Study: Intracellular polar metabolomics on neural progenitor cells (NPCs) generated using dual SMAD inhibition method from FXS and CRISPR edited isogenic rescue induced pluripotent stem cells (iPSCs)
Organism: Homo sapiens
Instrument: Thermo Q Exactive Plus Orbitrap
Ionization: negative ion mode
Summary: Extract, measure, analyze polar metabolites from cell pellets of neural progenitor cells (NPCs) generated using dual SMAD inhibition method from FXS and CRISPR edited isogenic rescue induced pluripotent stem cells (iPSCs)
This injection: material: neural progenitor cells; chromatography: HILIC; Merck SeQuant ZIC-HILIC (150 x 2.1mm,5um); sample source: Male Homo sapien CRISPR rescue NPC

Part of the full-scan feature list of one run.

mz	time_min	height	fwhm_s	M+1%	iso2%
178.061	9.49	1.5e5	9	-	-
161.082	9.49	1.5e5	17	-	-
132.019	9.49	1.5e5	14	-	-
377.922	9.49	1.4e5	11	-	-
135.066	9.49	1.4e5	7	-	-
96.055	9.49	1.4e5	19	-	-
115.014	9.49	1.2e5	6	-	-
164.082	9.49	1.2e5	9	-	-
323.029	9.49	1.1e5	4	-	-
118.003	9.49	1.1e5	6	-	-
203.093	9.49	1.0e5	7	-	-
220.083	9.49	8.3e4	5	-	-
357.947	9.49	7.4e4	11	-	-
282.111	9.49	7.2e4	7	-	-
256.084	9.49	7.1e4	4	-	-
259.095	9.49	6.9e4	4	-	-
433.942	9.49	1.4e5	9	-	-
555.865	9.49	7.7e4	11	-	-
78.960	9.51	4.4e5	21	-	-
106.980	9.51	3.2e5	39	-	-
394.846	9.51	3.0e5	11	-	-
78.961	9.51	3.0e5	9	-	-
390.900	9.51	2.7e5	16	-	-
474.813	9.51	2.4e5	11	-	-
78.953	9.51	1.4e5	10	-	-
138.946	9.51	8.4e4	6	-	-
256.917	9.51	8.2e4	5	-	-
531.920	9.52	1.2e5	7	-	-
330.870	9.52	7.2e4	13	-	-
216.928	9.54	7.2e5	14	-	-
412.870	9.54	4.2e5	10	11	7
610.800	9.54	1.9e5	15	-	-
175.946	9.54	1.9e5	16	-	-
154.086	9.54	1.1e5	7	-	-
296.882	9.54	8.3e4	11	-	-
426.819	9.54	8.3e4	7	-	-
554.779	9.54	1.6e5	13	-	-
259.022	9.56	7.1e5	13	8	-
133.007	9.56	4.0e5	6	-	-
314.893	9.56	2.2e5	11	-	-
97.181	9.56	1.4e5	14	-	-
488.877	9.56	1.2e5	13	-	-
102.026	9.56	1.1e5	11	-	-
376.835	9.56	9.7e4	9	-	-
448.340	9.56	9.4e4	4	-	-
232.893	9.56	9.0e4	16	-	-
456.802	9.56	8.6e4	10	17	-
294.928	9.56	8.5e4	7	-	-
386.836	9.56	6.9e4	7	-	-
634.745	9.56	1.3e5	9	-	-
133.018	9.58	6.7e5	4	-	-
314.905	9.58	4.1e5	13	-	-
216.915	9.58	3.4e5	16	-	-
316.869	9.58	3.3e5	11	-	-
132.964	9.58	2.3e5	14	-	-
333.059	9.58	2.3e5	10	9	-
118.950	9.58	2.2e5	21	-	-
308.058	9.58	1.8e5	17	-	-
412.882	9.58	1.5e5	19	-	-
652.757	9.58	1.4e5	17	-	-
132.037	9.58	1.4e5	59	-	-
150.041	9.58	1.3e5	70	-	-
356.999	9.58	1.3e5	13	-	-
139.937	9.58	1.2e5	7	-	-
364.066	9.58	1.2e5	13	-	-
428.847	9.58	1.1e5	9	-	-
298.858	9.59	9.4e4	14	-	-
198.917	9.61	2.5e5	19	-	-
78.980	9.61	2.2e5	17	-	-
230.991	9.61	1.8e5	16	-	-
182.996	9.61	1.1e5	11	-	-
336.885	9.61	7.4e4	29	-	-
72.992	9.63	5.3e5	10	-	-
96.959	9.63	3.6e5	4	-	-
96.999	9.63	3.5e5	13	-	-
152.926	9.63	2.2e5	27	-	-
78.965	9.63	2.2e5	9	-	-
78.954	9.63	1.7e5	9	-	-
189.003	9.63	1.6e5	14	-	-
128.932	9.63	1.5e5	64	-	-
90.026	9.63	1.4e5	10	-	-
137.023	9.63	1.3e5	7	-	-
127.003	9.63	1.2e5	10	-	-
163.050	9.63	1.1e5	10	-	-
274.025	9.63	1.1e5	7	-	-
131.044	9.63	1.1e5	17	-	-
225.061	9.63	7.8e4	4	-	-
237.981	9.63	7.0e4	9	-	-
275.022	9.64	2.6e5	9	10	-
82.040	9.65	7.4e5	9	-	-
81.044	9.65	7.3e5	16	-	-
98.023	9.65	7.2e5	59	-	-
149.046	9.65	6.0e5	13	-	-
95.024	9.65	5.8e5	10	-	-
125.034	9.65	5.1e5	11	-	-
173.046	9.65	4.7e5	13	-	-
99.019	9.65	4.1e5	9	-	-
238.977	9.65	3.3e5	7	3	-
114.018	9.65	3.2e5	11	-	-
184.062	9.65	3.2e5	13	-	-
